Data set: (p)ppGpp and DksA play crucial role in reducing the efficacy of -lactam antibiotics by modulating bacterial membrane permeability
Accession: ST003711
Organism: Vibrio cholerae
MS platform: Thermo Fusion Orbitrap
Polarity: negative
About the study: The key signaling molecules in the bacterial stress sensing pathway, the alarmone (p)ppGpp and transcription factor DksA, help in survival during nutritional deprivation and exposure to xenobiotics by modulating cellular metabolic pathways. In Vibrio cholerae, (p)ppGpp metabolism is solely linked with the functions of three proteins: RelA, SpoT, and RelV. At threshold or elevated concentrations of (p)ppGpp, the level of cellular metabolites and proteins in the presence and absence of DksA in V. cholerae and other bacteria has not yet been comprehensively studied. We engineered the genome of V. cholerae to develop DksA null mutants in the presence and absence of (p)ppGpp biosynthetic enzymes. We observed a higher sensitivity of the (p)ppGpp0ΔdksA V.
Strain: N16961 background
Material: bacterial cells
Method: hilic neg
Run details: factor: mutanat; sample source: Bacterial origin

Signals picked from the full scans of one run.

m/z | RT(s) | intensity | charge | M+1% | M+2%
108.0213 | 587 | 5.1e3 | - | - | -
670.8377 | 587 | 4.5e3 | - | - | -
130.0409 | 588 | 4.7e3 | - | - | -
272.9134 | 590 | 7.2e3 | - | - | -
113.0606 | 590 | 4.4e3 | - | - | -
108.9018 | 592 | 3.7e4 | - | - | -
248.8688 | 592 | 5.2e3 | - | - | -
85.0293 | 592 | 4.8e3 | - | - | -
194.9466 | 594 | 1.0e4 | - | - | -
123.0279 | 594 | 5.3e3 | - | - | -
215.0328 | 594 | 4.5e3 | - | - | -
142.0201 | 595 | 3.7e4 | - | - | -
466.8702 | 595 | 1.0e4 | - | - | -
646.7934 | 595 | 7.8e3 | - | - | -
442.8258 | 595 | 7.0e3 | - | - | -
264.9137 | 595 | 5.1e3 | - | - | -
134.0471 | 597 | 4.1e4 | - | - | -
354.8594 | 597 | 1.3e4 | - | - | -
146.0457 | 597 | 4.3e3 | - | - | -
98.9667 | 599 | 5.4e4 | - | - | -
177.0920 | 599 | 4.6e3 | - | - | -
135.9208 | 601 | 8.4e3 | - | - | -
604.7826 | 601 | 4.2e3 | - | - | -
157.1233 | 602 | 3.0e4 | - | - | -
141.0556 | 602 | 5.5e3 | - | - | -
400.8675 | 602 | 4.2e3 | - | - | -
143.0712 | 604 | 3.8e4 | - | - | -
155.0713 | 604 | 5.6e3 | - | - | -
506.8886 | 604 | 4.8e3 | - | - | -
632.8166 | 604 | 4.5e3 | - | - | -
108.9018 | 606 | 5.3e4 | - | - | -
115.0399 | 606 | 3.2e4 | - | - | -
548.8160 | 606 | 1.1e4 | - | - | -
588.7512 | 606 | 4.9e3 | - | - | -
125.8994 | 606 | 4.8e3 | - | - | -
306.7702 | 606 | 4.7e3 | - | - | -
101.0242 | 610 | 3.6e4 | - | - | -
214.9495 | 610 | 6.5e3 | - | - | -
96.0089 | 611 | 5.8e3 | - | - | -
336.8936 | 611 | 4.7e3 | - | - | -
312.9269 | 613 | 5.0e3 | - | - | -
550.8137 | 615 | 8.5e3 | - | - | -
412.8829 | 615 | 5.6e3 | - | - | -
134.9444 | 615 | 4.9e3 | - | - | -
213.1860 | 615 | 4.9e3 | - | - | -
158.1266 | 615 | 4.2e3 | - | - | -
83.0249 | 617 | 2.8e4 | - | - | -
328.8174 | 617 | 1.1e4 | - | - | -
380.8895 | 617 | 4.9e3 | - | - | -
408.8284 | 618 | 9.8e3 | - | - | -
118.9694 | 620 | 3.4e4 | - | - | -
530.8500 | 620 | 5.8e3 | - | - | -
154.9472 | 620 | 5.2e3 | - | - | -
432.8153 | 620 | 5.0e3 | - | - | -
354.8412 | 620 | 4.9e3 | - | - | -
412.9574 | 620 | 4.4e3 | - | - | -
270.9161 | 622 | 1.5e4 | - | - | -
265.1481 | 622 | 6.0e3 | - | - | -
202.9604 | 622 | 5.7e3 | - | - | -
135.0310 | 622 | 5.1e3 | - | - | -
670.7546 | 622 | 4.9e3 | - | - | -
270.2158 | 622 | 4.6e3 | - | - | -
510.7947 | 624 | 5.4e3 | - | - | -
320.8042 | 624 | 4.4e3 | - | - | -
474.8834 | 625 | 1.2e4 | - | - | -
384.7839 | 627 | 6.1e3 | - | - | -
296.9586 | 627 | 5.1e3 | - | - | -
157.0513 | 627 | 4.9e3 | - | - | -
628.8269 | 627 | 4.7e3 | - | - | -
166.9936 | 629 | 4.4e3 | - | - | -
108.9018 | 631 | 4.5e4 | - | - | -
135.0504 | 631 | 5.3e3 | - | - | -
161.9445 | 631 | 5.1e3 | - | - | -
588.8087 | 631 | 4.2e3 | - | - | -
165.0192 | 633 | 2.7e4 | - | - | -
86.0245 | 633 | 4.7e3 | - | - | -
420.2507 | 633 | 4.5e3 | - | - | -
624.7464 | 633 | 4.2e3 | - | - | -
101.0242 | 634 | 3.5e4 | - | - | -
352.2132 | 634 | 6.2e3 | - | - | -
612.7956 | 634 | 4.5e3 | - | - | -
352.9970 | 634 | 4.4e3 | - | - | -
378.8856 | 636 | 7.2e3 | - | - | -
622.7493 | 636 | 6.3e3 | - | - | -
141.0920 | 636 | 5.6e3 | - | - | -
228.0082 | 636 | 5.4e3 | - | - | -
436.8706 | 638 | 4.5e3 | - | - | -
476.8627 | 640 | 4.7e3 | - | - | -
290.8614 | 640 | 4.4e3 | - | - | -
257.2399 | 640 | 4.4e3 | - | - | -
392.9378 | 641 | 1.4e4 | - | - | -
346.8460 | 641 | 8.1e3 | - | - | -
171.8742 | 641 | 6.8e3 | - | - | -
572.7772 | 641 | 4.7e3 | - | - | -
130.9571 | 641 | 4.5e3 | - | - | -
183.1026 | 641 | 4.4e3 | - | - | -
382.8865 | 643 | 4.8e3 | - | - | -
540.7457 | 643 | 4.5e3 | - | - | -
136.9225 | 645 | 6.6e3 | - | - | -
224.7905 | 645 | 4.2e3 | - | - | -
173.1182 | 647 | 6.0e3 | - | - | -
111.0086 | 647 | 4.4e3 | - | - | -
370.8907 | 648 | 7.9e3 | - | - | -
215.0099 | 648 | 7.7e3 | - | - | -
312.8487 | 648 | 7.2e3 | - | - | -
134.0470 | 650 | 3.5e4 | - | - | -
306.8353 | 650 | 4.9e3 | - | - | -
648.7910 | 650 | 4.7e3 | - | - | -
444.9412 | 650 | 4.5e3 | - | - | -
155.0461 | 650 | 4.5e3 | - | - | -
162.9398 | 650 | 4.5e3 | - | - | -
110.8988 | 652 | 3.4e4 | - | - | -
372.8126 | 652 | 5.2e3 | - | - | -
127.0763 | 652 | 5.1e3 | - | - | -
184.9943 | 652 | 4.7e3 | - | - | -
476.8814 | 654 | 4.4e3 | - | - | -
322.7442 | 656 | 4.9e3 | - | - | -
124.0514 | 656 | 4.8e3 | - | - | -
314.8407 | 656 | 4.4e3 | - | - | -
108.9018 | 657 | 4.6e4 | - | - | -
106.0409 | 657 | 1.6e4 | - | - | -
330.8798 | 657 | 6.1e3 | - | - | -
228.0081 | 657 | 4.7e3 | - | - | -
604.7827 | 657 | 4.6e3 | - | - | -
82.0296 | 657 | 4.4e3 | - | - | -
338.8934 | 659 | 4.8e3 | - | - | -
428.8569 | 659 | 4.4e3 | - | - | -
474.9408 | 661 | 5.2e3 | - | - | -
312.9326 | 661 | 4.5e3 | - | - | -
322.8015 | 663 | 5.8e3 | - | - | -
590.7490 | 663 | 4.2e3 | - | - | -
498.8446 | 664 | 4.6e3 | - | - | -
134.0471 | 666 | 4.2e4 | - | - | -
572.8606 | 666 | 1.1e4 | - | - | -
134.9444 | 666 | 6.9e3 | - | - | -
346.9283 | 666 | 4.4e3 | - | - | -
125.8998 | 668 | 5.3e3 | - | - | -
115.0399 | 670 | 3.9e4 | - | - | -
432.8729 | 670 | 9.4e3 | - | - | -
588.7513 | 670 | 4.9e3 | - | - | -
139.0512 | 670 | 4.8e3 | - | - | -
574.8399 | 670 | 4.7e3 | - | - | -
502.7242 | 670 | 4.5e3 | - | - | -
140.0351 | 671 | 5.5e3 | - | - | -
134.8649 | 671 | 4.8e3 | - | - | -
410.8265 | 671 | 4.6e3 | - | - | -
436.8706 | 671 | 4.5e3 | - | - | -
236.8613 | 673 | 8.0e3 | - | - | -
514.8186 | 673 | 5.5e3 | - | - | -
123.0086 | 673 | 5.5e3 | - | - | -
670.7544 | 673 | 4.7e3 | - | - | -
221.0667 | 673 | 4.4e3 | - | - | -
412.8178 | 675 | 4.3e3 | - | - | -
368.8932 | 677 | 1.5e4 | - | - | -
524.7716 | 677 | 8.1e3 | - | - | -
264.9137 | 677 | 5.6e3 | - | - | -
151.0511 | 677 | 5.4e3 | - | - | -
214.9495 | 677 | 5.2e3 | - | - | -
129.0192 | 677 | 4.9e3 | - | - | -
136.0515 | 677 | 4.9e3 | - | - | -
157.9940 | 679 | 5.1e4 | - | - | -
506.8055 | 679 | 6.4e3 | - | - | -
202.9604 | 679 | 4.4e3 | - | - | -
114.0559 | 680 | 5.1e3 | - | - | -
508.7977 | 680 | 4.5e3 | - | - | -
120.0565 | 680 | 4.2e3 | - | - | -
311.1689 | 682 | 4.3e4 | - | - | -
325.1845 | 682 | 2.7e4 | 1 | 26 | -
452.8365 | 682 | 8.4e3 | - | - | -
339.2002 | 682 | 7.8e3 | - | - | -
98.9667 | 684 | 5.3e4 | - | - | -
484.8422 | 684 | 5.5e3 | - | - | -
352.2132 | 684 | 5.4e3 | - | - | -
220.7929 | 684 | 4.2e3 | - | - | -
272.8381 | 686 | 6.4e3 | - | - | -
606.7763 | 686 | 5.0e3 | - | - | -
135.8947 | 686 | 4.8e3 | - | - | -
580.7379 | 686 | 4.5e3 | - | - | -
108.0207 | 686 | 4.4e3 | - | - | -
450.8387 | 687 | 1.5e4 | - | - | -
452.8934 | 687 | 4.5e3 | - | - | -
134.0470 | 689 | 3.8e4 | - | - | -
416.8414 | 689 | 6.6e3 | - | - | -
468.7923 | 689 | 5.9e3 | - | - | -
136.9414 | 689 | 4.8e3 | - | - | -
299.0065 | 689 | 4.4e3 | - | - | -
187.0098 | 689 | 4.3e3 | - | - | -
152.0464 | 689 | 4.2e3 | - | - | -
344.8487 | 691 | 8.3e3 | - | - | -
211.1340 | 691 | 4.3e3 | - | - | -
75.0086 | 693 | 2.6e4 | - | - | -
126.0188 | 693 | 4.5e3 | - | - | -
158.9700 | 695 | 3.1e4 | - | - | -
490.9147 | 695 | 8.6e3 | - | - | -
133.9496 | 695 | 4.2e3 | - | - | -
123.0198 | 695 | 4.2e3 | - | - | -
161.0454 | 696 | 9.5e3 | - | - | -
108.0215 | 696 | 4.7e3 | - | - | -
157.0499 | 698 | 1.3e4 | - | - | -
157.0518 | 698 | 1.3e4 | - | - | -
